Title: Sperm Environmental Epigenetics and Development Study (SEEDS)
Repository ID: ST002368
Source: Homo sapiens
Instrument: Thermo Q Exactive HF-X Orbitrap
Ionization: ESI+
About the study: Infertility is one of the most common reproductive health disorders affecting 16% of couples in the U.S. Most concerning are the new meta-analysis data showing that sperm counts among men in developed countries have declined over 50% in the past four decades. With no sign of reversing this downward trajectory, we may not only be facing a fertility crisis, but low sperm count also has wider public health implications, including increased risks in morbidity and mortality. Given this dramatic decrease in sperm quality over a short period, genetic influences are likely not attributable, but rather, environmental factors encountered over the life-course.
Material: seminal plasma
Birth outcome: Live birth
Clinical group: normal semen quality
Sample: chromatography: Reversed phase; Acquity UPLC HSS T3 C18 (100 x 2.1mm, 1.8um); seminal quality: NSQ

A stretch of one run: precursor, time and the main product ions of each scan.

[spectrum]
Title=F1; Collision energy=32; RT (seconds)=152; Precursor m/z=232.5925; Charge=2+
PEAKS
peak(156.0769, 10000)
peak(187.1083, 8774)
peak(183.9122, 8428)
peak(118.0865, 6831)
peak(74.0600, 6577)
peak(213.9211, 5415)
peak(198.0762, 5186)
peak(110.0714, 5083)
peak(152.0712, 5083)
peak(72.0445, 4438)

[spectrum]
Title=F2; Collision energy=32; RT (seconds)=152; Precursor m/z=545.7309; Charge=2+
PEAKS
peak(545.7319, 10000)
peak(110.0712, 4573)
peak(129.1022, 2502)
peak(84.0807, 1803)
peak(472.2021, 1591)
peak(84.0443, 1329)
peak(195.0878, 1165)
peak(276.1527, 905)
peak(536.7229, 821)
peak(472.7048, 795)

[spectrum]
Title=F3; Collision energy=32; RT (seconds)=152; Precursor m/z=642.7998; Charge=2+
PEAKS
peak(642.8000, 10000)
peak(110.0711, 1552)
peak(535.7541, 1312)
peak(633.8019, 783)
peak(215.1029, 753)
peak(634.2886, 621)
peak(578.7521, 598)
peak(390.2185, 544)
peak(518.2997, 543)
peak(770.3821, 511)

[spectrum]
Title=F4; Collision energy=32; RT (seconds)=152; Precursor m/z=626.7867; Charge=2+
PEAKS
peak(604.7936, 10000)
peak(605.2888, 4590)
peak(110.0720, 1584)
peak(596.2810, 826)
peak(431.2724, 719)
peak(158.0930, 641)
peak(129.1031, 637)
peak(568.3375, 547)
peak(940.4666, 522)
peak(560.2676, 500)

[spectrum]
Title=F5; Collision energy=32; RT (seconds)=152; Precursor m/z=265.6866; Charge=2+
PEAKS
peak(84.0809, 10000)
peak(247.1376, 8716)
peak(201.1317, 7148)
peak(257.1727, 5981)
peak(129.1022, 5801)
peak(229.1267, 5552)
peak(219.1423, 2438)
peak(283.0307, 2168)
peak(228.1705, 2014)
peak(265.6849, 1989)

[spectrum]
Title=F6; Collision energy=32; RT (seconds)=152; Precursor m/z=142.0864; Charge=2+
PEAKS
peak(142.0864, 10000)
peak(82.0649, 4227)
peak(125.0241, 1972)
peak(96.0805, 1327)
peak(114.0906, 1297)
peak(98.9601, 1254)
peak(86.0602, 1184)
peak(69.0334, 1067)
peak(97.0283, 1024)
peak(100.9393, 1006)

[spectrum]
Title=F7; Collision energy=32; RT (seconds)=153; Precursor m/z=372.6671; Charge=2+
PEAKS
peak(70.0653, 10000)
peak(116.0706, 6641)
peak(129.1025, 4885)
peak(87.0556, 4519)
peak(88.0394, 3218)
peak(501.2349, 2798)
peak(110.0718, 2458)
peak(355.6422, 2032)
peak(84.0446, 2023)
peak(216.0981, 1923)

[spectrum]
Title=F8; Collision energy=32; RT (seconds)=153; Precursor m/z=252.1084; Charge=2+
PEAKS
peak(286.1509, 10000)
peak(84.0444, 9854)
peak(199.0954, 7056)
peak(175.1196, 5288)
peak(211.0954, 4624)
peak(225.0931, 3218)
peak(154.0489, 3130)
peak(249.0975, 3101)
peak(136.0761, 2886)
peak(235.5879, 2878)

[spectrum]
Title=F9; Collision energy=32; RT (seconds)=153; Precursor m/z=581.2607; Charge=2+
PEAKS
peak(216.0981, 10000)
peak(105.0660, 9800)
peak(129.1023, 7896)
peak(445.2408, 5815)
peak(946.4261, 5005)
peak(581.2603, 4692)
peak(181.0608, 4180)
peak(186.1238, 3057)
peak(703.3373, 3022)
peak(261.1559, 2524)

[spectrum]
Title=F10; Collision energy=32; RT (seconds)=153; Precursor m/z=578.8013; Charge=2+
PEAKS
peak(578.8021, 10000)
peak(129.1023, 2698)
peak(203.1026, 1379)
peak(110.0715, 1307)
peak(231.0976, 1113)
peak(234.1082, 933)
peak(556.2852, 895)
peak(240.1346, 890)
peak(84.0809, 867)
peak(147.0770, 835)

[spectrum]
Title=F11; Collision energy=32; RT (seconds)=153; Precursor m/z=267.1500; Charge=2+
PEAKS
peak(129.1023, 10000)
peak(244.1292, 5542)
peak(226.1187, 4026)
peak(462.2565, 3303)
peak(357.2135, 2808)
peak(198.1243, 2377)
peak(84.0808, 2234)
peak(86.0964, 1584)
peak(260.1968, 1372)
peak(183.1133, 1191)

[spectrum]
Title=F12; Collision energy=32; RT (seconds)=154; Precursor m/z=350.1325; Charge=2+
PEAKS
peak(110.0716, 10000)
peak(154.0498, 8896)
peak(84.0441, 6475)
peak(350.1351, 3604)
peak(323.6091, 3127)
peak(249.0972, 2510)
peak(108.0447, 2491)
peak(221.1044, 2268)
peak(138.0555, 2144)
peak(181.0612, 1899)
